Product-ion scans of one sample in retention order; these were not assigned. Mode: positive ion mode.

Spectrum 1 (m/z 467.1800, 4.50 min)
mz_values <- c(434.2067, 435.1875, 388.2585, 389.2401, 410.1819, 411.1597, 387.2681, 433.2773, 409.2231, 332.1965)
intensity_values <- c(100, 80, 63, 47, 22, 15, 11, 11, 6, 3)

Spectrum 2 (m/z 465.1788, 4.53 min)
mz_values <- c(433.1423, 387.1789, 409.1198, 331.1349)
intensity_values <- c(100, 64, 22, 4)

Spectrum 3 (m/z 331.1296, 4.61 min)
mz_values <- c(275.0528, 175.0463, 231.0332, 83.0611, 227.0395, 181.1209, 313.2342, 101.0286)
intensity_values <- c(100, 67, 38, 9, 9, 6, 5, 4)

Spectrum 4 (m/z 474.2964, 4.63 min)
mz_values <- c(457.2014, 387.2346, 439.2126, 456.3122, 455.2718, 397.2799, 255.1524, 123.0668, 411.2336, 421.0481)
intensity_values <- c(100, 42, 33, 24, 14, 8, 8, 7, 6, 5)

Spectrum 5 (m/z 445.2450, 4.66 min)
mz_values <- c(427.4189, 426.7803, 428.4192, 385.1996, 399.4080, 381.3534, 389.1930, 313.2115, 233.0781, 409.3005)
intensity_values <- c(100, 93, 53, 49, 48, 44, 43, 39, 38, 38)

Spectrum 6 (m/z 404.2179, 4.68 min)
mz_values <- c(387.2223, 386.1615, 369.1938, 99.0804, 327.2206, 359.3306, 97.1248, 169.1351, 157.0832, 341.2860)
intensity_values <- c(100, 21, 16, 9, 6, 5, 5, 5, 4, 4)

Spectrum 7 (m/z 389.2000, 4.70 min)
mz_values <- c(333.1352, 332.1331, 389.1973, 277.0728)
intensity_values <- c(100, 34, 31, 3)

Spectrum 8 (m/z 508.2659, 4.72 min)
mz_values <- c(122.0747, 490.3743, 491.3349, 489.4751, 472.9851, 453.2918, 448.3158, 449.2664, 378.3729, 157.1291)
intensity_values <- c(100, 15, 11, 7, 5, 4, 4, 4, 4, 3)

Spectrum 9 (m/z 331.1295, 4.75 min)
mz_values <- c(275.0507, 175.0052, 231.0386, 227.0439, 83.0800, 181.0311, 100.9865, 301.1868)
intensity_values <- c(100, 60, 38, 8, 8, 6, 3, 3)

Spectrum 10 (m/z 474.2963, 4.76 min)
mz_values <- c(457.2580, 387.2772, 439.1750, 456.4373, 455.3698, 123.0830, 423.2872, 397.1616, 465.7762, 399.0952)
intensity_values <- c(100, 39, 35, 27, 13, 9, 8, 8, 7, 7)

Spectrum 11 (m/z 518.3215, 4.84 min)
mz_values <- c(501.3186, 483.2684, 132.1513, 441.4510, 123.0714, 169.1140, 455.2773, 388.3421, 509.9633, 467.2106)
intensity_values <- c(100, 48, 20, 13, 11, 11, 10, 10, 10, 8)

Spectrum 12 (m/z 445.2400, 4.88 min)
mz_values <- c(427.3341, 428.3137, 429.1972, 436.8413, 385.2740, 409.3743, 426.6538, 410.3920, 399.2113, 357.2451)
intensity_values <- c(100, 66, 32, 22, 20, 16, 16, 15, 11, 10)

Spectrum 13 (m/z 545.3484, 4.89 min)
mz_values <- c(527.3518, 528.3105, 485.3263, 510.3178, 415.3107, 509.2786, 487.3168, 526.5096, 469.3882, 471.3059)
intensity_values <- c(100, 50, 25, 25, 21, 20, 19, 15, 11, 10)

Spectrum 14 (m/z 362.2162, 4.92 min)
mz_values <- c(345.1646, 344.3810, 99.0214, 113.0439, 157.0168, 97.0341, 101.0567, 111.1038, 327.1862, 115.0773)
intensity_values <- c(100, 34, 17, 14, 13, 12, 11, 9, 9, 9)

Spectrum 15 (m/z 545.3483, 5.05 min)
mz_values <- c(527.3353, 528.3439, 487.4443, 510.3118, 509.4951, 341.1560, 485.3000, 415.3292, 450.2446, 209.1182)
intensity_values <- c(100, 66, 23, 21, 18, 17, 16, 15, 14, 14)

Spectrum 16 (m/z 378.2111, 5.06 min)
mz_values <- c(360.3337, 361.1369, 99.0359, 115.1041, 97.0964, 113.1255, 157.0737, 248.1877, 111.1263, 123.0564)
intensity_values <- c(100, 69, 64, 57, 56, 52, 48, 47, 39, 38)

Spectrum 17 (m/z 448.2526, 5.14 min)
mz_values <- c(431.2339, 393.0604, 430.3893, 413.2250, 318.2168, 169.0838, 99.0145, 429.3447, 97.0194, 156.9456)
intensity_values <- c(100, 56, 55, 34, 34, 29, 20, 18, 18, 17)

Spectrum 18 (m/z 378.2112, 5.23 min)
mz_values <- c(360.1932, 361.1347, 99.0537, 115.1052, 97.1211, 113.1029, 123.0900, 156.9748, 111.0786, 248.1832)
intensity_values <- c(100, 99, 89, 72, 57, 55, 45, 44, 43, 40)

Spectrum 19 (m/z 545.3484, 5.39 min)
mz_values <- c(536.5521, 527.5110, 535.8040, 528.3660, 485.3150, 365.4228, 510.3098, 327.2309, 526.8047, 366.2779)
intensity_values <- c(100, 89, 56, 47, 32, 26, 26, 25, 22, 19)

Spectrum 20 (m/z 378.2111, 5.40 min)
mz_values <- c(360.2336, 361.2469, 99.0886, 97.0695, 115.1356, 322.2459, 157.0621, 113.0891, 318.0824, 248.1359)
intensity_values <- c(100, 81, 75, 53, 51, 47, 47, 36, 36, 34)

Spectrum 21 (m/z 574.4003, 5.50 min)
mz_values <- c(557.3607, 565.2042, 556.5064, 539.2167, 565.9763, 497.3524, 555.4406, 401.2945, 444.2741, 526.8372)
intensity_values <- c(100, 70, 44, 32, 20, 13, 11, 8, 7, 6)

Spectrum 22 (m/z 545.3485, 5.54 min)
mz_values <- c(527.4771, 485.2829, 529.8065, 528.4495, 509.2575, 483.3637, 403.3834, 244.9569, 513.5968, 411.3645)
intensity_values <- c(100, 28, 26, 22, 22, 21, 20, 20, 19, 18)

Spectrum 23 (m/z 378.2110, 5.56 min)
mz_values <- c(360.2414, 115.1164, 361.1354, 157.1331, 99.0503, 113.0623, 322.0720, 141.1533, 101.1099, 248.1129)
intensity_values <- c(100, 74, 72, 63, 61, 54, 42, 40, 37, 34)

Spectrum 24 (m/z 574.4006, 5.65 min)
mz_values <- c(557.3288, 556.2198, 539.3173, 497.2965, 401.3125, 513.6650, 538.2943, 444.3587, 181.1255, 499.2535)
intensity_values <- c(100, 65, 52, 16, 10, 10, 9, 7, 5, 5)

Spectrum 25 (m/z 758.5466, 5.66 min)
mz_values <- c(272.2579, 184.0730, 100.0752)
intensity_values <- c(100, 6, 5)

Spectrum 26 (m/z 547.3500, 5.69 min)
mz_values <- c(547.3465, 529.4223, 530.3792, 487.2952, 503.3204, 538.7136, 511.5114, 528.6447, 417.3237, 512.3399)
intensity_values <- c(100, 35, 17, 12, 6, 6, 5, 4, 4, 4)

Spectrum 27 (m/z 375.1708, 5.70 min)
mz_values <- c(319.1086, 375.1711, 263.0462)
intensity_values <- c(100, 60, 45)

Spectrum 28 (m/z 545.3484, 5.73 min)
mz_values <- c(273.3113, 527.1321, 272.3362, 528.5343, 415.2647, 527.8085, 274.2800, 513.5498, 396.7517, 485.2074)
intensity_values <- c(100, 89, 82, 82, 27, 22, 19, 18, 16, 16)

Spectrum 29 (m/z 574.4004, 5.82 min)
mz_values <- c(557.3830, 556.4884, 539.4319, 555.5507, 401.2152, 524.9415, 521.2365, 513.4415, 538.6063, 516.3872)
intensity_values <- c(100, 81, 34, 12, 7, 7, 6, 6, 6, 5)

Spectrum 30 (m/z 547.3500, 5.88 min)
mz_values <- c(530.3469, 529.3868, 538.1867, 511.3211, 512.2878, 417.2097, 487.2397, 528.6651, 538.9103, 459.3477)
intensity_values <- c(100, 93, 69, 40, 39, 25, 23, 14, 12, 8)

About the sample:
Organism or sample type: Homo sapiens
MS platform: LTQ Velos ETD
Study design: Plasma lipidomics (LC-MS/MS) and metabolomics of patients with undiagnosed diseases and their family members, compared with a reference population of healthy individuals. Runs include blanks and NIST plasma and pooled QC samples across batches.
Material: blood plasma
Method: LC-MS/MS lipidomics, positive mode
Study: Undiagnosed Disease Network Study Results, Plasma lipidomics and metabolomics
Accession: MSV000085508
